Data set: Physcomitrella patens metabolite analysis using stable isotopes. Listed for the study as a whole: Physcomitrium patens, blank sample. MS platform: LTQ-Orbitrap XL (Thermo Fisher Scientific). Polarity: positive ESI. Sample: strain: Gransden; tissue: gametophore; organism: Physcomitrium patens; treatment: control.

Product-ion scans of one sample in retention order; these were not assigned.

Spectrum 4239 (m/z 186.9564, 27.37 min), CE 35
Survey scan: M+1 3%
97.059,18|115.003,29|125.049,23|129.024,11|142.891,25|145.931,100|164.001,9

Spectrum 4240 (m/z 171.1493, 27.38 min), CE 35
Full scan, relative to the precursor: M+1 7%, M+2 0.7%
101.071,9|111.093,14|122.094,5|126.167,7|130.045,76|141.040,12|153.147,100|156.090,9|159.124,5

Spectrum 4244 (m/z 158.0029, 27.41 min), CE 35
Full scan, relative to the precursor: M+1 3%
97.039,48|107.054,27|115.055,9|117.031,100|118.094,5|128.946,6|139.035,7

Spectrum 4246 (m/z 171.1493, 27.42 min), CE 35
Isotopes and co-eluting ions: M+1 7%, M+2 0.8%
89.103,100|129.900,8|153.080,7

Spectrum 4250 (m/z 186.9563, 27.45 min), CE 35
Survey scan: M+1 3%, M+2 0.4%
97.031,17|114.992,26|125.042,22|129.073,9|142.979,19|145.946,100|147.046,5|163.884,8|169.201,4

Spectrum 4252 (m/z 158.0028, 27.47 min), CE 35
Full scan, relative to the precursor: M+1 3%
107.039,26|117.058,100

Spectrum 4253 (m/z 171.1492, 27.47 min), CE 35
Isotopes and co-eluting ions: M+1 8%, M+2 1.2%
72.103,100|111.109,4|113.144,8|125.019,8|129.101,9|130.042,40|150.119,4|153.180,35|156.084,4

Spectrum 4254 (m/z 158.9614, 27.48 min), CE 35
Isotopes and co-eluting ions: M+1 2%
97.003,100|115.060,19|117.020,10|118.051,10|128.959,9

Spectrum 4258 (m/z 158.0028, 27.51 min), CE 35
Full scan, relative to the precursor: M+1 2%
107.031,23|117.030,100

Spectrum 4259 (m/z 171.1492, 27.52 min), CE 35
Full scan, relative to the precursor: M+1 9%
73.029,15|83.053,8|101.004,9|113.028,15|125.078,20|129.092,26|130.074,90|135.159,22|138.969,6|148.091,5
150.119,5|153.048,100|154.026,7|162.096,30

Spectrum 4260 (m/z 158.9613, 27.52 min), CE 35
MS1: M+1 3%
97.013,100|101.013,4|114.871,19|117.032,8|118.057,10|128.922,10

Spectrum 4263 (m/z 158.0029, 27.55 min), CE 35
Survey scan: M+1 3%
107.073,24|117.019,100

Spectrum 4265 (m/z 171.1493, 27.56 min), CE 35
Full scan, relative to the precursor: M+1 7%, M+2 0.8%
126.088,5|135.150,19|141.141,5|143.136,12|148.049,10|150.126,20|151.080,6|153.181,100|161.945,6

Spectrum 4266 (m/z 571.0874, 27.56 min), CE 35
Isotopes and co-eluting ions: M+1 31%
271.027,24|287.155,6|289.051,6|405.142,100|406.172,7|419.078,38|420.150,6|437.136,24|438.090,6|445.168,9
483.152,6|511.063,45|512.188,12|529.076,84|530.231,25|535.033,6|543.099,11|553.155,31

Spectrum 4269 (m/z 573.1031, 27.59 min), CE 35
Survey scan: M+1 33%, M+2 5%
437.092,100

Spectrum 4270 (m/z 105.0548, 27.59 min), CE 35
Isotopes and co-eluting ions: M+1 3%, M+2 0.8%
79.110,5|84.085,100|95.875,34|97.094,9

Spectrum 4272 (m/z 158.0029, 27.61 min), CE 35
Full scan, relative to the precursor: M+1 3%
107.024,25|116.971,100

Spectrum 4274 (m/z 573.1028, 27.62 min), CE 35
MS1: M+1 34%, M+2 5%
437.063,100|438.102,22

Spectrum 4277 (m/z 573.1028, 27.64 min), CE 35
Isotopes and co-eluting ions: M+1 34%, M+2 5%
437.098,100|438.084,43

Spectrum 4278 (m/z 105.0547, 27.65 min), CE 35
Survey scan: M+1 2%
87.088,100

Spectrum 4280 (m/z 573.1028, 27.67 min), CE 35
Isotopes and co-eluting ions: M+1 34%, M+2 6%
437.046,100|438.133,22

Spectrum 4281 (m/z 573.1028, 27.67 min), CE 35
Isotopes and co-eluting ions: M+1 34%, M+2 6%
437.122,100|438.127,44

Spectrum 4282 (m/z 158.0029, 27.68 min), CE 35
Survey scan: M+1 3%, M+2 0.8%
107.061,24|117.027,100

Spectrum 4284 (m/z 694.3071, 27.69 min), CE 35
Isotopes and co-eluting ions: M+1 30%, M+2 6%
266.178,16|323.319,6|341.224,8|428.278,61|446.140,39|455.218,5|553.269,8|571.267,12|572.745,5|589.256,100
608.287,9|640.151,5|650.379,25|658.288,4|675.419,6|676.361,11

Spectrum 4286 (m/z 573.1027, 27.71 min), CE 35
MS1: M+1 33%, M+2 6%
437.136,100|438.144,18

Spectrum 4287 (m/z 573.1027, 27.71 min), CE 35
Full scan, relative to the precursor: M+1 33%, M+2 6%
437.139,100|438.114,60

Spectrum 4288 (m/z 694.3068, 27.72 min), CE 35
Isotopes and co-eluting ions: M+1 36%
266.279,11|281.298,8|323.324,9|341.278,7|410.358,5|428.257,49|446.167,39|455.161,6|552.930,9|571.150,11
589.110,100|608.570,4|632.116,5|650.293,28|675.573,10|676.431,10

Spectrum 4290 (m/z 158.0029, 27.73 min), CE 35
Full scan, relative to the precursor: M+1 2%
107.032,25|117.018,100

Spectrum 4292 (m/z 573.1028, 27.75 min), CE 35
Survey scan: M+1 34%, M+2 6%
405.145,4|437.100,100|438.126,19

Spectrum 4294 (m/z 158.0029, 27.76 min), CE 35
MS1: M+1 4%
107.024,26|117.022,100

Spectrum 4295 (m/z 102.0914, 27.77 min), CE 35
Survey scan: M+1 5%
60.161,28|81.609,100|89.893,7|90.526,27

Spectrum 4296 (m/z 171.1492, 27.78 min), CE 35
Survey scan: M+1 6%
82.950,7|101.050,11|109.099,4|111.097,15|113.097,7|129.017,22|130.125,73|135.109,41|142.992,28|148.040,7
150.156,16|153.174,100|162.112,4

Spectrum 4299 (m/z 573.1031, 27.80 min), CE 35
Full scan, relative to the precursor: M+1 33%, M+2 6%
437.066,100

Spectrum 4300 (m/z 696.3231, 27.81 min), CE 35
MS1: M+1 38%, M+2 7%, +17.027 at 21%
265.223,4|268.197,8|283.162,5|325.310,5|412.194,6|430.228,100|448.272,17|610.343,13|652.358,24|678.229,7

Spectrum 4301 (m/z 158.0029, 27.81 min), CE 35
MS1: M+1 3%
106.996,24|117.025,100

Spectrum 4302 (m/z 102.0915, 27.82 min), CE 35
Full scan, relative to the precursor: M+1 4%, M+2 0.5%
91.012,40|96.895,6|98.947,100

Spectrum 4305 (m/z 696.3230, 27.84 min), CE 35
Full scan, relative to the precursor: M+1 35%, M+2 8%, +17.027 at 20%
268.074,9|412.210,8|430.275,100|448.174,10|610.277,8|652.302,22|678.432,8

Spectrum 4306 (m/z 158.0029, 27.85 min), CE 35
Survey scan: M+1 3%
106.987,26|117.019,100

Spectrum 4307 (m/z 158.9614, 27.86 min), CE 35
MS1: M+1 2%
97.017,100|115.033,17|117.036,8|117.994,9|128.951,9

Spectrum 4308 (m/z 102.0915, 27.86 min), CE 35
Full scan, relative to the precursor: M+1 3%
60.156,28|81.645,100|90.416,34

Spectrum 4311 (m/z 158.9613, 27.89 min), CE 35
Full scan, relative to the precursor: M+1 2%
97.056,100|114.981,22|117.064,9|118.028,9|129.028,8

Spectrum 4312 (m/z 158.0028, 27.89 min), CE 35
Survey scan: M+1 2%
107.008,25|117.006,100

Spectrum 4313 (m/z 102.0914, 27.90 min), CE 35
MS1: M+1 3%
60.162,26|81.647,100|90.411,36

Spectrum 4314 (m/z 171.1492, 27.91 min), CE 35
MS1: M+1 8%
72.095,100|130.087,36|143.183,6|153.103,34

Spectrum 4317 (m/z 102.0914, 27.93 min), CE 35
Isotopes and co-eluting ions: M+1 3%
74.101,100|89.111,16|99.133,21

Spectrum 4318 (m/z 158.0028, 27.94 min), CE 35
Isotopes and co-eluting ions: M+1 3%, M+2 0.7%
107.127,25|117.033,100

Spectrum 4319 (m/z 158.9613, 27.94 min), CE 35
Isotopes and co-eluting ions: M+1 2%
97.039,100|115.004,21|117.021,7|118.032,12|129.103,8

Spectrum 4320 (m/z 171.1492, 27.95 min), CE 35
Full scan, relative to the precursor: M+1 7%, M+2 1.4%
97.102,6|109.148,10|130.004,100|135.030,11|143.095,15|150.018,20|153.115,81|156.201,4

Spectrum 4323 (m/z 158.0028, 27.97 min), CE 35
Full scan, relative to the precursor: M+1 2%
107.023,25|117.040,100

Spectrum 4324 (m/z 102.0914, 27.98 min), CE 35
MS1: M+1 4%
78.959,7|84.079,52|85.054,100

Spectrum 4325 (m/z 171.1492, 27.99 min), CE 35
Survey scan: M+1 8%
97.069,8|101.070,10|107.036,8|111.152,13|113.070,9|128.987,20|130.105,87|150.163,13|153.181,100|154.194,5
156.135,7|158.987,5

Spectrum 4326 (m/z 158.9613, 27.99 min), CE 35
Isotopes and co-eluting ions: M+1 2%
97.040,100|115.113,17|117.046,8|118.064,12|129.097,10

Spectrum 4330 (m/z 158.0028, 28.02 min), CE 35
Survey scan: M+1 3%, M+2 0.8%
107.126,26|117.024,100

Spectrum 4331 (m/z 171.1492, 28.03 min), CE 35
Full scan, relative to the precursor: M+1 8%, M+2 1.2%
89.108,100|130.088,6|153.079,6

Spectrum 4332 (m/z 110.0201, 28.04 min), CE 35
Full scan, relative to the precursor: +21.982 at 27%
89.734,100|98.476,16

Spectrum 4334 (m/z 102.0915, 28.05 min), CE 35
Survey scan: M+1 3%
97.878,12|99.090,100

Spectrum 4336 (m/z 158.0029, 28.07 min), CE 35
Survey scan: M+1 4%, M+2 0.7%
107.050,25|117.009,100

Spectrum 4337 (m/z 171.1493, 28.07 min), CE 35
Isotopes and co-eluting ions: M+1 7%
57.046,10|92.121,4|101.099,12|113.143,8|125.168,15|130.073,89|135.086,25|143.069,20|147.933,5|153.161,100
154.139,9|159.164,13|161.998,10

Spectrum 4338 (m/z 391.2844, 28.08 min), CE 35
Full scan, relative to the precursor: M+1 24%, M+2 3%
149.041,100|167.111,22|260.297,8|279.093,19|373.036,6

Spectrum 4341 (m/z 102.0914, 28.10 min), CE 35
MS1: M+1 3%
60.139,29|81.563,100|90.414,33
